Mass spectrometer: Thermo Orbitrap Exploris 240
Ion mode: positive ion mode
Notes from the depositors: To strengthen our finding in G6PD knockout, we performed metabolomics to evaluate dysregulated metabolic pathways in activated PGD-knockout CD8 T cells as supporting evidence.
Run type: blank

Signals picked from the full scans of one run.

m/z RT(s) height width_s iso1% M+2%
332.291 148 1.4e5 5 - -
181.122 148 1.4e5 14 - -
177.091 148 1.1e5 5 - -
171.101 148 9.3e4 7 - -
566.599 148 8.6e4 9 - -
431.207 148 8.5e4 5 - -
318.227 148 8.4e4 5 - -
127.112 148 8.1e4 14 - -
344.316 148 7.7e4 10 - -
498.400 148 7.4e4 5 - -
209.117 148 7.2e4 5 - -
211.169 148 7.1e4 10 - -
169.086 148 5.6e4 6 - -
153.091 148 5.4e4 6 - -
392.265 148 4.4e4 7 - -
310.201 149 1.2e5 5 - -
673.327 149 9.4e4 4 - -
368.254 149 9.3e4 4 - -
716.553 149 6.2e4 4 - -
426.343 149 5.5e4 5 - -
702.537 150 1.2e5 5 35 -
290.196 150 1.0e5 6 - -
165.091 150 9.3e4 5 - -
453.189 150 6.6e4 5 - -
278.175 150 6.5e4 10 - -
366.248 150 6.4e4 9 - -
228.159 150 6.3e4 8 - -
254.175 150 4.0e4 7 - -
271.964 150 3.8e4 5 - -
274.201 151 1.4e5 5 - -
528.411 151 1.1e5 5 - -
572.437 151 6.9e4 4 - -
358.899 151 6.8e4 5 - -
356.901 151 5.3e4 5 - -
144.138 151 5.2e4 12 - -
299.233 151 5.1e4 5 - -
224.186 151 4.7e4 5 - -
470.369 151 4.6e4 5 - -
260.185 151 4.3e4 4 - -
412.327 151 3.8e4 4 - -
376.269 151 3.7e4 7 - -
288.217 151 3.1e4 7 - -
192.101 151 2.6e4 8 - -
688.521 153 8.1e4 6 - -
300.180 153 8.0e4 6 - -
616.463 153 3.5e4 5 - -
746.563 153 3.5e4 4 - -
236.925 153 3.4e4 5 - -
255.111 153 2.5e4 9 - -
290.232 153 2.4e4 7 - -
165.146 153 2.1e4 9 - -
330.191 154 1.3e5 6 - -
301.212 154 1.3e5 6 - -
237.946 154 1.1e5 7 - -
341.872 154 8.0e4 6 - -
485.358 154 7.1e4 5 - -
207.159 154 6.6e4 27 - -
268.211 154 5.9e4 6 - -
429.191 154 5.8e4 11 - -
339.874 154 5.4e4 6 - -
310.830 154 4.1e4 6 - -
500.379 154 3.4e4 5 - -
343.870 154 3.1e4 5 - -
308.831 154 3.0e4 5 - -
236.164 154 2.8e4 10 - -
296.244 154 2.8e4 5 - -
732.547 154 2.8e4 5 - -
489.259 154 2.4e4 5 - -
413.778 154 2.1e4 5 - -
276.180 154 2.1e4 5 - -
219.899 155 1.4e5 7 - -
324.845 155 1.2e5 19 - -
221.897 155 1.1e5 7 - -
239.944 155 9.7e4 7 - -
796.541 155 9.6e4 6 - -
154.122 155 9.2e4 5 - -
322.847 155 8.9e4 21 - -
326.844 155 5.3e4 21 - -
276.939 155 2.2e4 6 - -
177.044 156 7.0e4 8 - -
476.264 156 6.6e4 9 - -
151.011 156 6.5e4 8 - -
265.977 156 5.5e4 6 - -
294.191 156 5.2e4 5 - -
840.568 156 4.8e4 5 - -
267.975 156 4.3e4 8 - -
358.295 156 3.8e4 8 - -
160.133 156 3.2e4 9 - -
382.877 156 3.0e4 14 - -
179.042 156 2.7e4 6 - -
506.529 156 2.0e4 14 - -
396.915 156 2.0e4 7 - -
469.183 156 1.6e4 5 - -
306.191 157 4.4e4 7 - -
564.243 157 3.2e4 7 - -
292.211 157 2.7e4 5 - -
380.228 157 2.3e4 5 - -
453.486 157 2.1e4 21 - -
492.259 157 1.8e4 5 - -
186.008 159 8.0e4 8 - -
309.227 160 7.4e4 5 - -
326.196 160 5.6e4 7 - -
135.080 160 3.4e4 7 - -
424.451 160 2.3e4 15 - -
393.370 160 1.6e4 19 - -
313.321 161 1.3e5 4 - -
272.185 161 9.4e4 9 - -
442.404 161 7.0e4 18 26 -
237.196 161 6.0e4 6 - -
175.123 161 4.6e4 9 - -
308.185 161 4.2e4 21 - -
470.435 161 4.0e4 19 - -
619.285 161 3.9e4 11 - -
269.211 161 3.8e4 7 - -
169.133 161 3.8e4 9 - -
128.107 161 3.8e4 12 - -
166.086 161 3.4e4 9 - -
170.117 161 3.3e4 13 - -
212.164 161 3.1e4 11 - -
328.321 161 3.1e4 10 - -
251.032 161 3.0e4 6 - -
195.116 161 2.9e4 19 - -
338.163 161 2.9e4 7 - -
182.154 161 2.9e4 7 - -
172.096 161 2.9e4 10 - -
243.206 161 2.7e4 8 - -
186.112 161 1.9e4 12 - -
219.104 161 1.8e4 11 - -
146.117 161 1.7e4 45 - -
217.104 163 1.1e5 11 - -
261.131 163 1.1e5 12 - -
312.362 163 1.1e5 6 - -
181.026 163 1.0e5 6 - -
210.898 163 9.1e4 9 - -
177.112 163 9.0e4 9 - -
162.969 163 8.3e4 12 - -
179.127 163 8.0e4 8 - -
145.985 163 7.5e4 17 - -
131.118 163 7.5e4 11 - -
212.897 163 7.1e4 9 - -
254.938 163 6.9e4 9 - -
138.992 163 6.4e4 9 - -
223.154 163 6.3e4 9 - -
227.660 163 6.2e4 11 - -
174.149 163 5.6e4 9 - -
168.123 163 5.5e4 9 - -
226.122 163 5.4e4 11 - -
193.143 163 5.2e4 9 - -
244.190 163 4.8e4 6 - -
624.236 163 4.8e4 12 63 -
297.202 163 4.5e4 12 - -
273.122 163 4.4e4 8 - -
168.101 163 4.4e4 9 - -
272.113 163 4.3e4 11 - -
577.238 163 4.2e4 14 - -
152.100 163 4.0e4 12 - -
226.180 163 3.9e4 9 - -
392.288 163 3.8e4 9 - -
242.972 163 3.8e4 18 - -
192.888 163 3.6e4 14 - -
520.332 163 3.5e4 11 - -
197.127 163 3.3e4 12 - -
120.982 163 3.3e4 8 - -
310.168 163 3.2e4 46 - -
164.967 163 3.2e4 11 - -
194.886 163 3.1e4 16 - -
132.964 163 3.0e4 16 - -
241.153 163 2.9e4 12 - -
198.148 163 2.8e4 11 - -
128.070 163 2.7e4 9 - -
186.058 163 2.6e4 8 - -
400.887 163 2.5e4 11 - -
212.128 163 2.5e4 15 - -
204.159 163 2.5e4 8 - -
272.222 163 2.5e4 11 - -
499.261 163 2.5e4 13 - -
349.183 163 2.4e4 12 - -
215.175 163 2.4e4 8 - -
130.086 163 2.4e4 15 - -
724.517 163 2.3e4 11 - -
253.227 163 2.1e4 9 - -
564.359 163 2.0e4 9 - -
185.896 163 2.0e4 9 - -
293.175 163 2.0e4 12 - -
318.264 163 2.0e4 8 - -
580.296 163 2.0e4 15 - -
184.169 163 1.9e4 31 - -
378.194 163 1.9e4 9 - -
180.138 163 1.8e4 7 - -
216.195 163 1.8e4 9 - -
346.131 163 1.6e4 19 - -
196.132 163 1.6e4 11 - -
327.008 163 1.6e4 28 - -
122.081 164 1.1e5 9 - -
130.966 164 8.3e4 17 - -
190.143 164 7.6e4 11 - -
175.096 164 3.4e4 11 - -
506.278 164 3.3e4 14 - -
131.070 164 2.1e4 11 - -
144.986 164 1.7e4 14 - -
432.280 166 1.1e5 11 20 -
174.160 166 9.0e4 11 - -
476.306 166 5.7e4 11 - -
202.243 166 5.2e4 7 - -
324.183 166 4.8e4 33 - -
188.175 166 4.7e4 13 - -
172.109 166 4.6e4 13 - -
239.157 166 3.0e4 27 - -
422.195 166 2.9e4 31 - -
395.195 166 2.8e4 42 - -
214.252 166 2.7e4 6 - -
186.124 166 2.1e4 10 - -
200.247 166 2.1e4 7 - -
186.943 166 1.5e4 8 - -
436.236 166 1.4e4 21 - -
182.190 166 1.2e4 21 - -
284.178 168 1.4e5 30 - -
140.002 168 1.1e5 11 - -
200.231 168 5.7e4 7 - -
165.050 168 4.6e4 11 - -
294.173 168 3.6e4 33 - -
157.974 168 3.1e4 34 - -
124.024 168 3.0e4 27 - -
239.141 168 2.8e4 22 - -
203.995 168 2.5e4 14 - -
173.106 168 2.0e4 8 - -
159.101 168 1.8e4 7 - -
195.130 168 1.7e4 10 - -
274.153 169 2.9e4 31 - -
239.156 169 2.4e4 34 - -
274.106 171 5.1e4 45 - -
231.091 171 3.9e4 16 - -
276.101 171 1.8e4 61 - -
231.111 171 1.6e4 18 - -
380.874 173 5.0e4 34 - -
239.944 173 1.3e4 8 - -
486.838 173 1.0e4 8 - -
426.840 173 9.2e3 7 - -
140.107 176 1.3e5 10 - -
260.081 176 1.2e5 6 - -
177.044 176 8.8e4 11 - -
149.013 176 8.8e4 13 - -
203.138 176 6.4e4 11 - -
349.014 176 3.1e4 8 - -
265.977 176 2.4e4 10 - -
153.138 176 1.5e4 8 - -
121.101 176 1.3e4 21 - -
248.095 176 1.3e4 13 - -
251.223 177 1.4e5 10 - -
158.117 177 1.4e5 10 - -
148.133 177 1.1e5 11 - -
156.149 177 1.1e5 10 - -
160.133 177 1.0e5 10 - -
144.138 177 8.6e4 10 - -
372.259 177 7.0e4 10 - -
145.169 177 6.8e4 11 - -
224.175 177 6.5e4 11 - -
255.111 177 6.5e4 11 - -
238.227 177 5.9e4 10 - -
139.126 177 5.7e4 15 - -
186.196 177 4.8e4 13 - -
216.055 177 4.3e4 11 - -
344.207 177 3.9e4 14 - -
211.180 177 3.8e4 11 - -
157.129 177 3.5e4 11 - -
337.142 177 3.2e4 35 - -
165.138 177 2.9e4 8 - -
529.327 177 2.3e4 8 - -
158.130 177 2.2e4 8 - -
267.975 177 2.1e4 10 - -
143.117 177 2.1e4 8 - -
226.083 177 1.8e4 8 - -
359.887 177 1.6e4 10 - -
476.263 177 1.6e4 8 - -
312.147 177 1.3e4 8 - -
564.243 177 1.3e4 6 - -
708.495 177 1.3e4 8 - -
305.116 177 1.2e4 6 - -
338.163 177 1.2e4 8 - -
306.191 177 1.2e4 13 - -
274.201 177 1.1e4 13 - -
227.658 179 3.3e4 10 - -
330.190 179 1.3e4 14 - -
239.079 181 5.0e4 8 - -
181.026 181 4.4e4 10 - -
138.992 181 3.8e4 8 - -
273.122 181 3.8e4 22 - -
191.164 181 3.3e4 13 - -
193.143 181 3.2e4 8 - -
566.598 181 3.1e4 10 - -
510.535 181 2.8e4 6 - -
201.236 181 2.8e4 8 - -
862.684 181 2.8e4 10 68 -
168.123 181 2.8e4 6 - -
201.234 181 2.7e4 8 - -
438.379 181 2.7e4 19 - -
424.363 181 2.6e4 11 - -
304.175 181 2.3e4 31 - -
780.569 181 2.2e4 14 - -
202.921 181 2.2e4 24 - -
144.978 181 2.2e4 44 - -
324.158 181 2.0e4 6 - -
192.159 181 2.0e4 11 - -
724.517 181 2.0e4 6 - -
762.559 181 1.9e4 6 - -
330.212 181 1.5e4 6 - -
140.995 181 1.5e4 8 - -
185.117 181 1.4e4 6 - -
246.170 181 1.4e4 10 - -
238.146 181 1.3e4 23 - -
180.138 181 1.2e4 13 - -
177.054 181 1.2e4 8 - -
275.117 181 1.2e4 6 - -
216.122 181 1.1e4 6 - -
308.206 181 1.1e4 6 - -
187.107 181 1.1e4 13 - -
142.086 181 1.1e4 13 - -
506.454 181 1.0e4 19 - -
138.091 182 1.4e5 10 - -
217.104 182 5.3e4 11 - -
538.567 182 4.2e4 6 44 -
188.128 182 2.1e4 11 - -
210.149 182 1.7e4 7 - -
446.236 182 1.7e4 6 - -
186.943 182 1.5e4 8 - -
171.101 182 1.3e4 8 - -
612.181 182 1.0e4 8 - -
200.231 184 7.7e4 8 - -
200.243 184 7.1e4 13 - -
239.142 184 1.9e4 11 - -
200.247 184 1.8e4 8 - -
144.986 184 1.8e4 7 - -
268.893 184 1.5e4 24 - -
340.882 185 9.6e4 64 - -
446.846 185 2.6e4 56 - -
157.129 189 6.1e4 6 - -
356.856 189 5.7e4 62 - -
238.228 190 1.5e5 8 - -
186.196 190 1.4e5 8 - -
142.122 190 1.4e5 8 - -
255.111 190 1.3e5 8 - -
139.126 190 1.3e5 6 - -
228.207 190 1.3e5 8 - -
203.139 190 1.1e5 6 - -
211.180 190 1.0e5 8 - -
196.154 190 9.9e4 11 - -
216.055 190 8.6e4 8 - -
179.042 190 6.9e4 8 - -
140.120 190 6.8e4 8 - -
171.112 190 5.8e4 8 - -
165.138 190 5.8e4 8 - -
257.107 190 5.8e4 8 - -
227.658 190 5.6e4 10 - -
139.128 190 5.6e4 8 - -
253.095 190 5.3e4 8 - -
252.207 190 5.2e4 6 - -
349.014 190 5.1e4 8 - -
158.130 190 4.9e4 8 - -
193.170 190 4.7e4 6 - -
173.201 190 4.6e4 8 - -
153.138 190 4.5e4 8 - -
416.285 190 4.3e4 8 - -
268.211 190 4.2e4 8 - -
279.254 190 4.1e4 8 - -
254.222 190 3.7e4 6 - -
171.185 190 3.5e4 6 - -
409.200 190 3.3e4 8 - -
257.127 190 3.3e4 29 - -
290.123 190 3.3e4 13 - -
199.144 190 3.2e4 6 - -
382.200 190 2.8e4 10 - -
265.977 190 2.8e4 8 - -
319.895 190 2.7e4 40 - -
267.975 190 2.6e4 6 - -
227.175 190 2.4e4 6 - -
155.118 190 1.8e4 6 - -
269.897 190 1.8e4 34 - -
311.163 190 1.6e4 14 - -
307.114 190 1.4e4 10 - -
375.861 190 1.2e4 13 - -
352.233 190 1.2e4 10 - -
287.129 192 1.4e5 8 - -
187.180 192 1.1e5 8 - -
339.160 192 1.1e5 6 - -
375.181 192 1.1e5 6 - -
328.200 192 1.0e5 8 - -
139.126 192 9.9e4 8 - -
229.191 192 8.8e4 8 - -
157.138 192 8.4e4 8 - -
220.069 192 7.2e4 8 - -
169.170 192 6.8e4 8 - -
235.098 192 6.4e4 8 - -
289.127 192 5.9e4 6 - -
124.112 192 5.5e4 8 - -
301.153 192 5.1e4 8 - -
326.185 192 5.0e4 34 - -
285.122 192 4.7e4 8 - -
341.158 192 4.7e4 6 - -
357.171 192 4.7e4 6 - -
351.012 192 4.5e4 8 - -
